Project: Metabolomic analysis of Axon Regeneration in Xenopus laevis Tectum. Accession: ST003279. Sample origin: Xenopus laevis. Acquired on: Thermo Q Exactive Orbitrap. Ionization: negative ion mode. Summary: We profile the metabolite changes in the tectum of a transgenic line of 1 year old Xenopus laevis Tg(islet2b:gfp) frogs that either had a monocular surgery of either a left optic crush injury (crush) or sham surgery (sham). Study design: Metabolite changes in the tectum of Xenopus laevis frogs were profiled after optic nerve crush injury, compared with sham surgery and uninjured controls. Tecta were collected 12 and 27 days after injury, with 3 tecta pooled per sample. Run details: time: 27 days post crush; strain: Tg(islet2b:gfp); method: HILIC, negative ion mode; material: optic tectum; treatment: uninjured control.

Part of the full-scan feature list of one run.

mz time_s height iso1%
981.935 793 2.7e3 -
831.977 793 2.5e3 -
113.988 794 3.4e4 -
418.081 794 2.3e4 14
292.971 794 7.7e3 -
287.078 794 5.9e3 -
107.993 794 5.8e3 -
248.960 794 5.6e3 -
394.120 794 5.2e3 -
134.986 794 2.6e3 -
228.974 794 2.1e3 -
224.983 795 4.1e4 4
84.989 795 4.0e4 -
82.971 795 2.6e4 -
328.128 795 1.8e4 14
144.991 795 1.7e4 -
194.988 795 1.7e4 -
208.988 795 1.7e4 -
386.075 795 1.2e4 14
300.097 795 1.1e4 -
294.982 795 1.0e4 -
112.986 795 1.0e4 -
314.113 795 9.7e3 -
168.989 795 9.1e3 -
114.989 795 9.0e3 -
180.989 795 8.8e3 -
210.983 795 8.6e3 -
173.084 795 8.0e3 -
248.973 795 7.6e3 -
118.991 795 7.1e3 -
296.982 795 6.9e3 -
436.072 795 6.4e3 -
322.048 795 5.8e3 -
380.104 795 4.9e3 -
366.089 795 4.7e3 -
368.084 795 4.6e3 -
189.931 795 4.3e3 -
257.819 795 4.2e3 -
209.833 795 3.7e3 -
223.849 795 2.8e3 -
318.087 795 2.7e3 -
203.947 795 2.5e3 -
112.980 795 2.5e3 -
105.018 796 2.3e4 -
221.800 796 1.3e4 -
223.798 796 1.2e4 -
126.935 796 5.5e3 -
91.001 796 4.9e3 -
258.985 796 4.3e3 -
128.932 796 3.5e3 -
112.997 796 3.0e3 -
156.056 796 2.9e3 -
201.122 796 2.7e3 -
193.815 797 2.7e4 -
325.185 797 7.0e3 -
438.244 797 7.0e3 22
172.091 797 5.2e3 -
312.973 797 3.7e3 -
179.841 797 2.3e3 -
134.865 798 5.4e4 -
136.862 798 3.5e4 -
164.835 798 2.2e4 -
136.861 798 1.4e4 -
219.097 798 1.2e4 -
138.859 798 6.6e3 -
158.846 798 5.3e3 -
142.896 798 3.7e3 -
255.822 798 3.5e3 -
174.955 798 3.3e3 -
157.872 798 3.2e3 -
207.836 799 8.6e3 -
219.855 799 7.0e3 -
203.799 799 4.6e3 -
173.006 799 3.9e3 -
246.125 799 3.1e3 -
382.164 799 3.1e3 -
498.280 799 2.6e3 -
789.445 799 2.5e3 -
186.103 800 1.8e4 -
221.852 800 6.7e3 -
260.141 800 3.5e3 -
205.839 802 8.6e3 -
159.994 802 4.4e3 -
277.131 802 2.2e3 -
160.841 803 3.3e4 -
198.808 803 1.3e4 -
105.959 803 6.9e3 -
153.991 803 6.6e3 -
110.999 803 6.0e3 -
206.013 803 5.3e3 -
128.932 803 3.8e3 -
270.065 803 2.8e3 -
82.971 804 4.8e4 -
84.950 804 2.5e4 -
214.135 804 2.3e4 15
200.119 804 1.9e4 -
381.160 804 1.8e4 -
228.994 804 1.4e4 -
250.112 804 1.2e4 -
173.084 804 1.2e4 9
421.227 804 1.1e4 26
182.988 804 8.3e3 -
236.096 804 8.0e3 -
148.007 804 6.7e3 -
298.097 804 6.6e3 -
126.935 804 5.9e3 -
391.189 804 5.7e3 -
134.894 804 5.7e3 -
156.056 804 5.4e3 -
383.158 804 5.0e3 -
153.868 804 4.7e3 -
188.897 804 4.6e3 -
232.109 804 4.5e3 -
94.989 804 4.4e3 -
118.004 804 4.3e3 -
162.902 804 4.0e3 -
190.894 804 3.9e3 -
135.970 804 3.8e3 -
284.081 804 3.6e3 -
224.077 804 3.6e3 -
252.109 804 3.4e3 -
345.184 804 3.3e3 -
135.019 804 3.2e3 -
121.003 804 3.0e3 -
231.071 804 3.0e3 -
131.989 804 2.8e3 -
187.106 804 2.7e3 -
238.093 804 2.4e3 -
164.899 804 2.4e3 -
155.873 805 6.6e3 -
136.890 811 2.2e3 -
162.982 812 4.9e4 -
82.971 812 3.0e4 -
344.979 812 2.4e4 8
113.988 812 1.1e4 -
236.096 812 9.7e3 13
105.018 812 8.4e3 -
265.148 812 8.0e3 -
153.868 812 4.9e3 -
260.141 812 3.9e3 -
232.109 812 3.8e3 -
156.056 812 3.4e3 -
246.125 812 3.0e3 -
362.970 812 2.9e3 -
258.047 813 3.9e4 -
186.103 813 2.1e4 -
84.950 813 2.1e4 -
381.160 813 2.0e4 -
144.923 813 1.4e4 -
228.994 813 1.2e4 -
250.112 813 9.4e3 -
188.897 813 8.9e3 -
391.189 813 5.5e3 -
105.959 813 5.5e3 -
135.894 813 5.3e3 -
438.244 813 5.0e3 45
155.865 813 3.6e3 -
168.912 813 2.9e3 -
134.894 814 5.1e4 -
136.891 814 1.6e4 -
115.920 814 4.4e3 -
116.927 814 3.5e3 -
307.990 814 2.8e3 -
134.894 816 4.8e4 -
144.923 817 8.5e3 -
105.959 817 5.2e3 -
68.994 820 1.7e4 -
138.859 821 3.3e4 -
84.989 821 3.2e4 -
292.971 821 1.9e4 -
194.988 821 1.5e4 -
346.872 821 7.8e3 -
276.976 821 5.9e3 -
348.870 821 5.4e3 -
132.864 821 5.0e3 -
155.873 822 4.2e4 -
225.796 822 3.4e4 -
248.961 822 1.6e4 -
210.884 822 1.2e4 -
180.989 822 8.8e3 -
142.896 822 8.4e3 -
227.793 822 8.1e3 -
168.836 822 6.0e3 -
240.855 822 4.1e3 -
176.817 822 3.8e3 -
257.919 822 3.5e3 -
418.081 824 5.1e4 14
314.113 824 4.8e4 15
386.075 824 3.3e4 14
172.092 824 2.9e4 -
189.931 824 2.4e4 -
102.956 824 2.3e4 -
436.072 824 1.8e4 -
322.048 824 1.5e4 -
118.991 824 1.5e4 -
366.089 824 1.4e4 -
275.824 824 1.4e4 -
273.827 824 1.3e4 -
380.104 824 1.2e4 -
170.833 824 1.0e4 -
